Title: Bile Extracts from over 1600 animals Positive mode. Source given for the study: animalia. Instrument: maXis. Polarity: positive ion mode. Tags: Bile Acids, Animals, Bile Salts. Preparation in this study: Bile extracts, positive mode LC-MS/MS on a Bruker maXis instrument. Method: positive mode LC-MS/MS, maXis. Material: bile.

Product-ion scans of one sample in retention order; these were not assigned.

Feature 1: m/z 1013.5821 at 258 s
mz = [518.3024, 517.3015, 516.2990, 499.2913, 498.2871, 481.2825, 480.2769, 464.2680, 463.2701, 462.2663, 338.2577, 337.2512, 208.0628]
intensity = [3.6, 10.5, 34.1, 7.5, 24.5, 4.6, 18.8, 7.9, 31.3, 100.0, 6.5, 23.2, 17.1]

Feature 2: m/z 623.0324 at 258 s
mz = [623.0328, 558.0167, 541.0101, 540.0056, 478.9867, 477.9891, 475.9934, 457.9813, 455.9883, 415.9733, 413.9775, 393.9695, 351.9599, 331.9533, 290.9268, 289.9444, 287.9473, 269.9388]
intensity = [97.9, 32.7, 12.0, 100.0, 5.1, 40.9, 23.1, 5.8, 22.3, 13.3, 13.8, 22.3, 11.1, 13.2, 4.7, 6.0, 5.1, 4.5]

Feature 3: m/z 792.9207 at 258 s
mz = [560.2625, 539.2772, 538.2832, 520.2698, 518.2253, 517.3029, 516.2980, 500.2167, 499.2916, 498.2866, 481.2702, 480.2764, 464.2716, 463.2698, 462.2649, 338.2549, 337.2503, 208.0629]
intensity = [11.0, 5.8, 32.1, 5.5, 9.1, 10.1, 16.6, 11.5, 5.1, 18.7, 6.2, 15.3, 11.7, 30.2, 100.0, 7.1, 32.6, 29.5]

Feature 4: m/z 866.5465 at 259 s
mz = [517.2945, 516.3027, 499.2882, 498.2912, 481.2709, 480.2743, 464.2740, 463.2684, 462.2671, 462.1856, 338.2552, 337.2521, 208.0620, 126.0216]
intensity = [6.1, 12.7, 3.6, 15.7, 3.9, 18.1, 9.9, 37.4, 100.0, 7.5, 16.6, 48.2, 39.8, 4.8]

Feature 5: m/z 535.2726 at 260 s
mz = [520.2687, 518.2206, 502.2587, 501.2183, 500.2120, 484.2505, 480.2740, 464.2674, 463.2662, 462.2671, 431.2788, 413.2632, 359.2332, 338.2541, 337.2514, 208.0625, 148.0037, 126.0196]
intensity = [28.9, 29.2, 48.4, 16.0, 46.2, 57.8, 15.7, 13.7, 32.6, 100.0, 36.0, 58.3, 12.9, 17.7, 71.1, 82.8, 83.9, 15.8]

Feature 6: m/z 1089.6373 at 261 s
mz = [575.3441, 574.3408, 557.3348, 556.3292, 539.3211, 538.3171, 520.3091, 517.3047, 516.2999, 502.3019, 498.2891, 480.2800, 463.2697, 462.2657, 395.2878, 271.2039, 255.2072, 238.0734]
intensity = [28.9, 83.0, 20.5, 76.4, 19.7, 50.1, 48.0, 22.2, 62.5, 43.7, 42.1, 23.0, 34.0, 100.0, 24.2, 20.2, 27.1, 26.8]

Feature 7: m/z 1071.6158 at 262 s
mz = [575.3440, 574.3396, 560.2558, 556.3333, 556.2880, 539.3157, 539.2766, 538.2746, 520.3021, 516.2997, 502.2984, 498.2892, 480.2785, 463.2664, 462.2673, 413.2977, 337.2450, 238.0701]
intensity = [21.2, 50.6, 27.8, 56.3, 21.4, 25.0, 25.8, 47.3, 42.5, 25.2, 42.6, 33.1, 38.4, 23.8, 100.0, 21.0, 21.2, 20.9]

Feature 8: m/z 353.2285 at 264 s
mz = [353.2307, 351.2094, 351.1761, 336.2276, 333.2311, 315.2508, 297.2201, 239.1745, 223.1502, 189.1331, 175.1421, 161.1272, 159.1128, 157.1006, 147.1144, 145.0985, 133.0664, 119.0840]
intensity = [100.0, 8.6, 7.5, 5.8, 6.3, 8.3, 9.4, 7.8, 10.1, 5.9, 6.9, 6.3, 7.0, 12.5, 10.6, 8.2, 7.1, 12.3]

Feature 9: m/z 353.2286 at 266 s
mz = [353.2267, 351.1681, 333.2349, 255.1615, 253.2051, 247.0795, 221.1535, 193.1011, 187.1426, 186.0967, 175.1413, 171.1210, 170.1051, 159.1157, 148.0672, 147.1137, 133.0937, 128.1104]
intensity = [100.0, 11.0, 4.7, 5.5, 6.6, 4.5, 4.8, 5.1, 5.5, 5.5, 4.0, 4.2, 4.4, 5.7, 4.5, 4.8, 4.8, 3.8]

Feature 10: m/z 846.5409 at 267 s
mz = [520.2691, 517.3101, 516.3020, 516.2657, 499.2843, 498.2912, 480.2764, 464.2637, 463.2686, 463.2101, 462.2658, 462.1624, 353.2263, 338.2490, 337.2512, 209.0619, 208.0637, 126.0167]
intensity = [7.6, 5.1, 7.9, 7.0, 3.2, 18.0, 11.3, 10.6, 21.3, 4.2, 100.0, 6.0, 5.2, 9.9, 32.4, 3.7, 47.8, 3.3]

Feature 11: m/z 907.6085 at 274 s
mz = [465.2840, 464.2843, 409.3112, 408.3083, 390.2961, 373.2885, 372.2900, 356.2838, 355.2819, 354.2779, 338.2558, 337.2502, 100.0756]
intensity = [3.7, 11.4, 9.8, 35.5, 3.7, 5.9, 31.6, 3.8, 27.2, 100.0, 5.5, 21.2, 8.3]

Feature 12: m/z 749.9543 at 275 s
mz = [483.2971, 482.2914, 466.2812, 465.2845, 464.2813, 339.2671]
intensity = [3.6, 11.5, 8.0, 29.3, 100.0, 4.1]

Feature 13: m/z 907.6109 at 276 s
mz = [465.2831, 464.2819, 409.3145, 408.3076, 390.3044, 374.3012, 373.2884, 372.2891, 356.2907, 355.2808, 354.2775, 338.2542, 337.2502, 100.0761]
intensity = [10.3, 27.3, 8.3, 41.2, 3.9, 3.4, 13.5, 52.4, 4.2, 25.2, 100.0, 6.6, 26.9, 12.2]

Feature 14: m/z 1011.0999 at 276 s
mz = [1000.6052, 999.6138, 524.2900, 523.2861, 522.2854, 516.2967, 505.2754, 504.2745, 501.3091, 500.3036, 498.2850, 484.2864, 483.2983, 482.2945, 466.2860, 465.2821, 464.2801, 462.2664]
intensity = [4.1, 9.5, 7.3, 26.4, 100.0, 11.5, 3.7, 10.0, 6.4, 12.3, 4.7, 3.6, 14.7, 45.2, 8.6, 32.9, 98.8, 9.4]

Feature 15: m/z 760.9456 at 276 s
mz = [524.2836, 523.2880, 522.2857, 506.2794, 505.2748, 504.2757, 487.2676, 486.2629, 483.2874, 482.2894, 466.2829, 465.2850, 464.2819, 339.2667, 148.0046]
intensity = [5.4, 15.6, 58.5, 3.4, 8.2, 29.6, 7.2, 26.4, 5.4, 14.1, 11.1, 29.0, 100.0, 3.9, 3.8]

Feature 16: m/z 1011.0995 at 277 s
mz = [1000.6004, 999.6006, 524.2817, 523.2899, 522.2844, 516.2983, 504.2744, 501.3158, 500.3041, 498.2875, 484.2889, 483.2954, 482.2948, 480.2849, 466.2800, 465.2842, 464.2821, 462.2664]
intensity = [5.1, 9.2, 8.8, 32.1, 95.4, 12.4, 10.3, 3.3, 18.3, 3.6, 3.5, 11.3, 38.5, 3.6, 8.4, 26.3, 100.0, 6.4]

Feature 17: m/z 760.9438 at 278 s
mz = [524.2926, 523.2898, 522.2860, 505.2740, 504.2762, 487.2585, 486.2618, 483.2942, 482.2916, 466.2808, 465.2829, 464.2807, 462.2666, 339.2676]
intensity = [6.5, 21.2, 63.7, 8.4, 26.0, 7.1, 22.8, 3.6, 13.0, 8.1, 30.5, 100.0, 3.6, 3.1]

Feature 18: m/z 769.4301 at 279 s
mz = [523.2869, 522.2843, 505.2758, 504.2766, 503.2405, 502.2296, 487.2668, 486.2616, 482.2910, 466.2874, 465.2849, 465.2135, 464.2811, 462.2672, 339.2691, 321.2554, 126.0230]
intensity = [10.8, 43.7, 4.5, 12.5, 3.1, 7.7, 4.1, 14.7, 12.6, 12.5, 38.9, 3.3, 100.0, 3.1, 9.2, 4.0, 3.8]

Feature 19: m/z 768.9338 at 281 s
mz = [544.2671, 523.2878, 522.2887, 505.2840, 504.2820, 502.2303, 502.1963, 500.3072, 486.2717, 483.2986, 482.2941, 467.2779, 466.2867, 465.2856, 464.2789, 462.2765, 339.2667, 208.0661]
intensity = [3.6, 9.6, 34.4, 3.7, 12.7, 5.3, 4.0, 3.8, 9.0, 4.5, 9.3, 3.8, 8.7, 35.5, 100.0, 6.0, 7.3, 3.6]

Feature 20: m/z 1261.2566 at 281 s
mz = [1023.5985, 1022.5729, 1021.5877, 1001.6110, 1000.6194, 999.6071, 524.2910, 523.2878, 522.2869, 516.2890, 501.3103, 500.3035, 484.2951, 483.2892, 482.2936, 466.2795, 465.2804, 464.2842]
intensity = [9.3, 19.1, 31.4, 11.7, 31.2, 35.4, 10.6, 24.8, 94.1, 9.9, 10.1, 40.4, 10.2, 19.5, 70.7, 8.1, 22.9, 100.0]

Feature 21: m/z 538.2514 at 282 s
mz = [538.2491, 522.2516, 522.2161, 521.2343, 520.2425, 520.1261, 504.3018, 503.2441, 502.2350, 502.1549, 431.2864, 215.1847, 191.1693, 185.1342, 184.0736, 148.0015, 126.0252, 125.0006]
intensity = [100.0, 3.3, 3.5, 6.4, 17.5, 3.1, 4.6, 3.8, 11.6, 3.6, 3.2, 3.4, 3.8, 4.1, 4.2, 5.6, 4.1, 3.8]

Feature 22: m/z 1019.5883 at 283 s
mz = [999.6047, 544.2643, 524.2917, 523.2901, 522.2842, 517.3062, 516.3007, 504.2713, 500.3006, 499.2832, 498.2852, 483.2921, 482.2945, 466.2816, 465.2846, 464.2811, 463.2724, 462.2635]
intensity = [4.8, 5.7, 9.9, 28.8, 100.0, 9.5, 18.9, 10.1, 9.0, 4.8, 7.2, 6.9, 30.2, 6.4, 17.1, 61.8, 4.7, 16.9]

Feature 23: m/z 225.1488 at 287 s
mz = [225.1461, 210.1223, 195.1020, 191.0037, 179.1471, 177.0859, 168.0737, 161.1418, 149.0989, 149.0659, 149.0479, 140.0709, 127.0781, 121.0955, 119.0883, 111.0806, 109.0552, 95.0805]
intensity = [100.0, 25.1, 12.6, 6.0, 4.1, 12.5, 8.9, 3.3, 8.3, 4.9, 4.6, 4.2, 3.4, 5.2, 4.6, 3.4, 6.6, 6.6]

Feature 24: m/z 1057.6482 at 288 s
mz = [580.3207, 560.3514, 560.2651, 559.3559, 558.3464, 544.2682, 540.3344, 524.3224, 523.3150, 522.3176, 506.3211, 505.3144, 504.3149, 464.2778, 397.3135, 379.2887, 238.0746, 126.0214]
intensity = [10.4, 9.0, 12.0, 19.6, 56.5, 13.1, 33.2, 12.5, 11.1, 59.2, 14.8, 41.5, 100.0, 42.6, 8.9, 8.6, 73.3, 10.0]

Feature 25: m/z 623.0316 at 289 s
mz = [623.0325, 558.0198, 541.0084, 540.0062, 478.9843, 477.9898, 475.9934, 457.9779, 455.9904, 415.9744, 413.9754, 393.9728, 351.9589, 331.9521, 289.9468, 287.9465, 269.9333, 125.9922]
intensity = [96.8, 34.5, 14.3, 100.0, 5.4, 45.3, 24.5, 5.8, 23.3, 14.3, 12.2, 24.2, 9.1, 9.2, 7.0, 5.7, 5.6, 5.7]

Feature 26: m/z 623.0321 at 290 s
mz = [623.0314, 558.0176, 541.0140, 540.0056, 477.9889, 475.9943, 457.9772, 455.9867, 415.9716, 413.9784, 395.9648, 393.9713, 353.9562, 351.9604, 333.9506, 331.9527, 291.9418, 289.9419]
intensity = [100.0, 33.3, 9.5, 94.8, 34.4, 24.6, 5.7, 20.5, 14.3, 13.7, 4.6, 21.1, 5.1, 10.6, 4.5, 13.8, 5.1, 6.0]

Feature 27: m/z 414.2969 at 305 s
mz = [414.2947, 399.3167, 356.2942, 254.2099, 253.1680, 229.1606, 203.1445, 189.1198, 185.1291, 177.1248, 175.1548, 161.1392, 159.1188, 123.1227, 121.0991, 119.0826, 109.0947, 107.0879]
intensity = [100.0, 6.3, 8.2, 6.3, 5.7, 5.0, 5.7, 6.3, 11.6, 6.6, 5.8, 6.8, 6.4, 7.6, 5.5, 5.3, 6.3, 5.4]

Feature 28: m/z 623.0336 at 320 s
mz = [623.0325, 558.0198, 541.0076, 540.0066, 478.9920, 477.9879, 475.9928, 457.9851, 455.9886, 415.9698, 413.9771, 393.9734, 373.9598, 351.9600, 331.9550, 290.9265, 289.9456, 125.9907]
intensity = [86.6, 34.2, 12.7, 100.0, 6.6, 40.8, 20.1, 5.5, 16.8, 13.9, 13.0, 22.7, 6.5, 10.2, 8.6, 4.7, 5.6, 5.5]

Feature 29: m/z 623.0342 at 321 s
mz = [623.0323, 558.0197, 541.0073, 540.0067, 477.9890, 475.9927, 457.9852, 455.9824, 415.9759, 413.9771, 395.9677, 393.9695, 351.9557, 331.9555, 309.9533, 291.9407, 289.9409, 269.9401]
intensity = [97.6, 27.0, 9.6, 100.0, 35.9, 21.7, 5.5, 17.4, 13.7, 13.2, 5.9, 17.9, 5.8, 12.7, 5.5, 5.6, 7.1, 5.4]

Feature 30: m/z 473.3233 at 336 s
mz = [473.3203, 471.2886, 456.3142, 455.3154, 429.3440, 385.2119, 369.1805, 341.2829, 196.0629, 184.0775, 183.0793, 176.0780, 163.1490, 163.0280, 147.1111, 137.0403, 126.1198, 105.0686]
intensity = [100.0, 11.9, 5.5, 6.7, 7.7, 4.2, 4.1, 3.3, 3.7, 3.4, 3.4, 3.7, 5.0, 3.6, 4.5, 3.3, 3.3, 3.5]

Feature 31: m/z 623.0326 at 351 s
mz = [623.0341, 558.0129, 541.0059, 540.0057, 477.9870, 475.9911, 457.9850, 455.9845, 415.9690, 413.9762, 395.9667, 393.9716, 373.9638, 351.9617, 331.9529, 289.9445, 245.9379, 125.9905]
intensity = [88.9, 29.3, 14.1, 100.0, 31.0, 21.4, 7.2, 19.8, 17.6, 16.3, 6.3, 20.7, 6.2, 8.5, 13.3, 8.0, 5.6, 6.4]

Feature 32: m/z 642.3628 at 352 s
mz = [558.3165, 541.3120, 540.3117, 340.2885, 339.2876, 339.1843, 283.0226, 220.0384, 210.0471, 206.0988, 203.0509, 188.0921, 184.0674, 170.0827, 152.0708, 140.0719, 122.0584, 104.1015]
intensity = [18.9, 13.6, 12.8, 37.5, 100.0, 7.0, 14.4, 21.3, 7.5, 18.7, 9.2, 52.1, 7.5, 8.9, 13.9, 15.2, 10.4, 6.8]

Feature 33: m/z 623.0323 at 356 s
mz = [623.0314, 558.0157, 541.0074, 540.0063, 477.9841, 475.9936, 457.9772, 455.9908, 455.9444, 415.9680, 413.9826, 395.9658, 393.9710, 351.9612, 331.9541, 291.9369, 289.9431, 274.9308]
intensity = [95.5, 34.8, 15.2, 100.0, 42.4, 24.6, 7.4, 26.4, 6.3, 11.6, 14.0, 5.8, 30.9, 11.0, 13.7, 6.5, 6.1, 6.2]

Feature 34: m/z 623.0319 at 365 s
mz = [623.0331, 559.0266, 558.0127, 541.0122, 540.0060, 478.9904, 477.9889, 475.9920, 455.9855, 415.9684, 413.9789, 395.9648, 393.9710, 391.9751, 351.9564, 331.9540, 289.9344, 245.9385]
intensity = [100.0, 5.6, 36.6, 17.0, 95.5, 5.4, 32.1, 18.9, 19.1, 13.6, 16.8, 5.6, 26.3, 6.4, 7.8, 14.6, 6.0, 5.8]

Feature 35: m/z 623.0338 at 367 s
mz = [623.0319, 558.0176, 541.0179, 540.0063, 478.9907, 477.9905, 475.9901, 457.9826, 455.9885, 415.9720, 413.9777, 393.9698, 353.9532, 351.9591, 333.9535, 331.9530, 329.9581, 269.9354]
intensity = [97.3, 44.3, 13.7, 100.0, 8.0, 55.5, 28.5, 8.4, 27.2, 17.1, 17.0, 29.3, 9.3, 15.3, 8.9, 13.0, 8.9, 7.9]

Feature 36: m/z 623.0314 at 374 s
mz = [623.0333, 558.0169, 541.0059, 540.0046, 477.9898, 475.9956, 457.9825, 455.9829, 415.9727, 413.9721, 393.9702, 365.1371, 351.9629, 331.9496, 322.2405, 321.2360, 289.9424, 184.0739]
intensity = [92.7, 33.4, 10.6, 100.0, 49.1, 19.1, 8.2, 19.2, 17.3, 12.1, 24.5, 7.6, 5.9, 9.8, 6.6, 9.0, 6.9, 7.6]

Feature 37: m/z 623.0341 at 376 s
mz = [623.0303, 558.0164, 541.0107, 540.0081, 477.9874, 475.9939, 455.9854, 415.9736, 413.9802, 393.9695, 373.9662, 351.9551, 331.9481, 329.9615, 322.2381, 321.2377, 289.9407, 277.2162]
intensity = [86.6, 32.0, 13.9, 100.0, 39.5, 20.6, 14.1, 12.5, 16.8, 21.1, 11.7, 9.5, 10.0, 6.9, 6.6, 11.4, 7.1, 6.9]

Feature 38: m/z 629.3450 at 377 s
mz = [627.4022, 626.3867, 336.1257, 335.1228, 319.2181, 318.2101, 317.2066, 188.0916]
intensity = [3.3, 6.3, 14.8, 74.8, 8.3, 23.6, 100.0, 6.1]

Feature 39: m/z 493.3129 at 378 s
mz = [493.3126, 491.3239, 478.3221, 421.2123, 374.2406, 369.1998, 313.2723, 259.1133, 253.0696, 243.1268, 199.0962, 184.0732, 169.0831, 155.0661, 149.1408, 127.0361, 124.9900, 104.1052]
intensity = [100.0, 4.4, 2.3, 1.8, 3.8, 2.3, 4.5, 2.2, 2.0, 3.0, 1.7, 43.4, 1.8, 3.5, 1.7, 3.1, 2.3, 9.7]

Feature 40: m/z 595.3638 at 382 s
mz = [593.3631, 495.2567, 451.2282, 407.1918, 319.2257, 319.1815, 318.2045, 317.2061, 301.1427, 292.2340, 291.2262, 254.1386, 247.2052, 188.0913, 184.0760, 177.1098, 133.0856, 121.0603]
intensity = [90.5, 27.8, 26.2, 16.4, 65.7, 15.7, 26.0, 100.0, 45.8, 16.6, 25.4, 12.6, 55.8, 17.2, 12.7, 21.5, 72.3, 15.4]

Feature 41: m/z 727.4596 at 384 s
mz = [727.4600, 184.0716]
intensity = [100.0, 1.1]

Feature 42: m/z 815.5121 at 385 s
mz = [815.5131, 546.3483, 291.2315, 184.0723, 133.0871]
intensity = [100.0, 0.5, 0.5, 1.0, 0.5]

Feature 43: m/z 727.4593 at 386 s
mz = [727.4598]
intensity = [100.0]

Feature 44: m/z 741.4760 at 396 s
mz = [741.4758, 604.5291, 603.5452, 603.4962, 464.2674, 399.2201, 375.2549, 375.2003, 337.2564, 313.2709, 263.2254, 208.0665, 184.0725, 177.1200, 133.0849]
intensity = [100.0, 0.7, 1.1, 0.5, 0.8, 0.9, 1.2, 0.7, 0.5, 0.8, 0.6, 0.9, 2.8, 0.7, 0.8]

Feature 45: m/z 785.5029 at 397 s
mz = [785.5029, 185.0756, 184.0729]
intensity = [100.0, 3.6, 45.5]

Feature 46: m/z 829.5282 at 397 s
mz = [829.5320, 647.4413, 542.4963, 532.3755, 486.2668, 473.3075, 463.2364, 462.2681, 359.0283, 351.2110, 343.2311, 337.2629, 305.2452, 208.0606, 184.0734, 161.1318, 133.0829, 104.1089]
intensity = [100.0, 1.0, 1.1, 1.0, 1.4, 1.1, 1.0, 1.2, 1.1, 1.5, 1.5, 1.0, 1.1, 1.0, 8.9, 1.2, 1.1, 1.7]

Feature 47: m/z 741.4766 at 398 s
mz = [741.4756, 739.4469, 603.5355, 599.4814, 375.2493, 306.2491, 184.0718]
intensity = [100.0, 0.6, 1.1, 0.5, 0.7, 1.0, 2.1]

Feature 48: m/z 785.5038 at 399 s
mz = [785.5024, 185.0760, 184.0722]
intensity = [100.0, 6.4, 64.5]

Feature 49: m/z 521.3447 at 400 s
mz = [521.3435, 519.3184, 506.3601, 421.2117, 381.1973, 243.1201, 199.0936, 184.0725, 171.0622, 155.0664, 155.0395, 127.0344, 124.9980, 104.1058]
intensity = [100.0, 0.6, 0.6, 1.1, 1.3, 1.2, 0.6, 18.1, 1.3, 1.2, 0.8, 0.9, 1.2, 2.3]

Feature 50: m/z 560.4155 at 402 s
mz = [543.4148, 403.2328, 306.2554, 305.2438, 262.2221, 261.2218, 253.1492, 209.1167, 207.1409, 191.1043, 177.1162, 166.0911, 165.0906, 163.1180, 147.0837, 133.0838, 122.0691, 121.0629]
intensity = [9.9, 21.2, 14.6, 46.7, 15.3, 100.0, 10.2, 17.6, 7.9, 11.4, 16.5, 7.3, 42.3, 9.4, 13.5, 32.0, 8.0, 27.4]

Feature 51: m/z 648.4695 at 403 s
mz = [645.4289, 469.3644, 349.2440, 306.2498, 305.2468, 287.2343, 262.2228, 261.2177, 209.1163, 184.0734, 177.1130, 165.0905, 163.1142, 147.0846, 135.0798, 133.0848, 131.0694, 121.0646]
intensity = [9.5, 12.6, 10.8, 17.4, 90.6, 15.3, 22.3, 63.2, 13.6, 100.0, 24.1, 45.0, 10.5, 20.9, 16.4, 58.7, 9.6, 19.3]

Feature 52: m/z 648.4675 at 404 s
mz = [321.2391, 306.2384, 305.2485, 305.2164, 262.2256, 261.2191, 185.0737, 184.0718, 165.0936, 147.0836, 135.1198, 133.0856, 133.0645]
intensity = [4.1, 4.9, 10.1, 5.2, 3.5, 13.8, 5.3, 100.0, 5.8, 7.2, 3.1, 4.0, 3.4]

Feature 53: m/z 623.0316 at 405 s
mz = [623.0275, 558.0193, 541.0014, 540.0062, 477.9905, 475.9931, 457.9869, 455.9870, 455.9385, 415.9667, 413.9770, 393.9722, 373.9621, 352.9463, 351.9565, 331.9514, 289.9424, 184.0732]
intensity = [73.5, 28.3, 12.2, 100.0, 32.9, 18.7, 6.2, 12.9, 6.5, 13.2, 15.3, 20.0, 5.7, 6.1, 8.1, 10.5, 7.6, 15.4]

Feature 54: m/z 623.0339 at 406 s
mz = [623.0337, 558.0168, 541.0089, 540.0075, 477.9917, 475.9917, 457.9843, 455.9879, 415.9751, 413.9711, 393.9717, 353.9512, 351.9608, 331.9538, 329.9600, 289.9479, 287.9413, 184.0731]
intensity = [85.7, 38.3, 10.5, 100.0, 38.4, 24.5, 8.9, 26.2, 16.4, 16.1, 26.8, 7.4, 12.3, 13.0, 10.8, 9.3, 7.3, 10.6]

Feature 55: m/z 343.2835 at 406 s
mz = [341.2705, 341.2251, 327.0816, 308.2602, 307.2647, 266.2741, 265.2649, 264.2652, 213.1604, 203.1786, 185.0768, 184.0744, 166.1539, 149.1325, 141.0584, 124.9971, 121.1066, 116.9990]
intensity = [15.3, 6.1, 6.9, 9.1, 8.3, 6.9, 10.1, 45.1, 8.0, 5.6, 9.3, 100.0, 6.1, 6.3, 5.6, 5.9, 6.7, 5.9]

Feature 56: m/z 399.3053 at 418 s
mz = [399.3073, 341.3011, 340.3275, 339.3245, 327.0735, 321.2781, 265.2341, 263.2222, 255.2195, 249.1358, 231.0872, 229.2022, 184.0778, 159.1206, 149.1286, 147.1192, 133.1000, 120.0530]
intensity = [100.0, 4.4, 4.8, 12.9, 4.7, 4.7, 5.0, 5.0, 5.0, 4.9, 4.3, 4.4, 6.9, 5.4, 4.8, 6.7, 6.2, 4.4]

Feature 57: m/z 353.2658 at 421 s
mz = [351.2446, 311.1943, 265.2708, 264.2696, 245.2232, 185.0797, 184.0722, 124.9874, 111.0745, 95.0852]
intensity = [3.8, 5.1, 16.9, 67.4, 3.0, 6.4, 100.0, 4.0, 3.8, 4.8]

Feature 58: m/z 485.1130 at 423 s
mz = [483.3226, 431.2284, 376.1716, 375.1709, 320.1134, 319.1067, 301.0592, 301.0344, 300.0579, 283.0557, 264.0509, 263.0421, 237.2099, 226.0421, 225.0418, 223.0578, 219.2104, 202.1073]
intensity = [6.8, 12.6, 25.0, 100.0, 18.8, 76.8, 13.9, 12.9, 9.0, 7.0, 8.6, 63.2, 6.1, 6.0, 8.1, 8.8, 5.1, 5.1]

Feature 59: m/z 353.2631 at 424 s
mz = [353.2644, 265.2728, 264.2704, 185.0793, 184.0726, 167.0235, 149.1337, 124.9997, 107.0855, 98.9862, 95.0868]
intensity = [7.9, 8.3, 36.3, 7.0, 100.0, 3.1, 3.2, 13.1, 4.9, 4.1, 5.7]

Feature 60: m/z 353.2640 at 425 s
mz = [332.2168, 331.2079, 313.2053, 270.1038, 265.2650, 264.2684, 223.0482, 207.1786, 186.0559, 185.0665, 185.0399, 184.0717, 167.0252, 149.0144, 135.1196, 125.0600, 125.0005, 121.0997]
intensity = [4.4, 5.5, 7.2, 3.3, 7.2, 72.1, 5.0, 3.4, 3.3, 4.8, 3.3, 100.0, 3.8, 5.5, 5.2, 3.2, 5.6, 3.6]

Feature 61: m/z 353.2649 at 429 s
mz = [351.2823, 331.2203, 265.2710, 264.2672, 185.0773, 184.0728, 135.1172, 124.9998, 121.0993, 109.1008, 107.0834, 95.0810]
intensity = [3.2, 3.5, 10.3, 58.1, 8.7, 100.0, 4.8, 20.0, 3.0, 6.7, 5.6, 3.1]

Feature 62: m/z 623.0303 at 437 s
mz = [623.0298, 558.0152, 541.0075, 540.0043, 477.9881, 477.9171, 475.9958, 457.9814, 455.9824, 415.9760, 413.9779, 395.9741, 393.9703, 351.9597, 333.9562, 331.9508, 289.9413, 269.9349]
intensity = [90.4, 29.3, 9.9, 100.0, 40.8, 6.0, 18.6, 6.8, 18.5, 14.4, 15.0, 8.2, 23.2, 10.8, 7.2, 18.8, 6.3, 10.8]

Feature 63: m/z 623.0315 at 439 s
mz = [623.0350, 621.4307, 558.0161, 541.0071, 540.0074, 478.9758, 477.9895, 475.9920, 457.9790, 455.9845, 415.9682, 413.9752, 395.9655, 393.9677, 351.9565, 331.9543, 291.9405, 289.9425]
intensity = [77.9, 6.5, 28.9, 11.6, 100.0, 6.5, 34.7, 29.0, 7.3, 16.4, 12.0, 16.8, 5.7, 21.7, 7.7, 11.3, 7.8, 6.1]

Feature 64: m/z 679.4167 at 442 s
mz = [679.4167, 677.4776, 677.4075, 606.4520, 402.2392, 401.2606, 371.2246, 363.2170, 349.6732, 325.2141, 325.1892, 323.1711, 319.1194, 279.1934, 185.0755, 184.0728, 147.0786, 124.9977]
intensity = [100.0, 2.6, 5.1, 1.7, 1.7, 2.1, 2.1, 1.6, 1.5, 4.7, 2.2, 2.4, 1.5, 2.0, 2.2, 23.9, 1.5, 2.2]

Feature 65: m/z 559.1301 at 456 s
mz = [559.1295, 557.3928, 557.3486, 358.0671, 357.0663, 355.0594, 304.0253, 301.0603, 299.0534, 287.0065, 285.0047, 283.0363, 227.0424, 226.0501, 225.0454, 224.0647, 223.0621, 149.0466]
intensity = [100.0, 2.1, 1.2, 1.1, 1.8, 0.9, 1.1, 2.7, 1.3, 3.0, 0.9, 1.0, 2.6, 1.4, 3.7, 1.6, 2.3, 0.9]

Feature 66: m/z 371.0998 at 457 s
mz = [355.0571, 304.0171, 303.0157, 300.0616, 299.0652, 287.0143, 286.9881, 286.0089, 285.0074, 284.9499, 284.9209, 283.0168, 270.9685, 269.9804, 268.9782, 266.9965, 169.0262, 167.0535]
intensity = [17.5, 7.7, 39.4, 16.7, 51.6, 10.2, 7.8, 20.0, 100.0, 7.9, 7.9, 6.8, 10.0, 9.9, 46.1, 12.0, 10.9, 20.3]

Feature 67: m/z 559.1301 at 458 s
mz = [559.1273, 557.3866, 557.2866, 414.2379, 357.0651, 301.0583, 299.0462, 287.0031, 285.0041, 227.0452, 226.0428, 225.0423, 224.0666, 223.0558, 168.0475, 147.1182, 127.1179, 109.0706]
intensity = [100.0, 4.0, 2.0, 1.7, 3.2, 4.3, 3.1, 2.2, 1.8, 4.7, 2.4, 5.1, 2.1, 3.4, 1.6, 2.0, 1.6, 1.7]

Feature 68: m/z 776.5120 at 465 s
mz = [774.5310, 721.4739, 597.4827, 463.2583, 462.2653, 387.2893, 339.2631, 338.2559, 337.2523, 319.2264, 227.1817, 227.1386, 213.1650, 209.0637, 208.0638, 184.0724, 146.9816, 126.0233]
intensity = [6.6, 10.9, 15.8, 10.8, 41.7, 12.1, 6.9, 23.1, 63.7, 7.9, 8.2, 8.1, 9.8, 8.6, 100.0, 97.7, 38.8, 12.6]

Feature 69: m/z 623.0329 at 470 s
mz = [559.0289, 558.0164, 541.0099, 540.0085, 477.9829, 475.9950, 455.9899, 416.9719, 415.9679, 413.9781, 395.9720, 393.9707, 354.9452, 351.9606, 349.9704, 331.9523, 290.9334, 289.9421]
intensity = [6.1, 31.5, 9.3, 100.0, 35.3, 23.4, 17.2, 7.1, 16.9, 14.6, 6.1, 26.7, 7.0, 11.4, 8.5, 12.0, 7.1, 14.6]

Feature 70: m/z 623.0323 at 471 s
mz = [623.0340, 558.0140, 541.0059, 540.0070, 539.9296, 477.9868, 475.9936, 455.9868, 415.9656, 413.9818, 393.9689, 373.9513, 353.9553, 351.9647, 331.9545, 329.9596, 289.9389, 125.9935]
intensity = [83.1, 32.5, 9.2, 100.0, 9.6, 49.0, 18.8, 24.3, 16.9, 20.3, 20.7, 8.7, 8.8, 13.6, 10.7, 7.5, 8.4, 7.4]

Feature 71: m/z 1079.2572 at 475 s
mz = [1079.2617, 1077.2681, 1077.0966, 1076.8461, 780.5468, 627.5798, 547.2976, 489.3258, 487.2847, 475.3016, 375.0663, 360.0427, 357.0636, 356.0794, 355.0556, 184.0767, 183.0659, 170.1066]
intensity = [89.1, 100.0, 14.1, 5.4, 8.7, 6.2, 5.6, 7.1, 6.5, 5.8, 7.5, 7.2, 6.2, 5.4, 6.8, 11.3, 7.4, 6.0]

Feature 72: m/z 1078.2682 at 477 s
mz = [1078.2699, 780.5424, 529.2399, 501.3431, 500.3197, 432.0884, 431.0500, 374.0748, 371.0800, 360.0326, 359.0183, 357.0603, 330.2391, 329.2420, 310.1283, 300.0598, 299.0478, 239.0879]
intensity = [100.0, 4.2, 3.8, 3.5, 6.5, 4.8, 3.9, 3.5, 3.8, 3.8, 5.4, 6.3, 4.5, 10.1, 3.4, 4.3, 3.8, 5.7]

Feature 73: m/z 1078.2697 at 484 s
mz = [1078.2631, 1067.5863, 780.5595, 432.0889, 431.0594, 429.0984, 380.3218, 375.0966, 374.0728, 373.0795, 371.1094, 359.0321, 357.0730, 356.0749, 355.0682, 299.0635, 226.9454, 167.0560]
intensity = [100.0, 2.5, 3.6, 2.7, 2.6, 2.7, 2.8, 2.6, 3.5, 6.0, 5.0, 5.5, 3.7, 5.0, 8.0, 7.7, 2.6, 6.2]

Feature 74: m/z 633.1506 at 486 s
mz = [633.1482, 631.4490, 630.4709, 373.0929, 362.0282, 357.0678, 356.0715, 355.0648, 301.0587, 300.0637, 299.0612, 287.0101, 285.0067, 227.0412, 225.0574, 224.0649, 223.0586, 167.0543]
intensity = [100.0, 1.9, 1.0, 0.8, 0.9, 3.0, 2.3, 1.1, 1.7, 0.8, 1.9, 1.5, 1.9, 1.2, 1.7, 2.0, 2.5, 1.4]
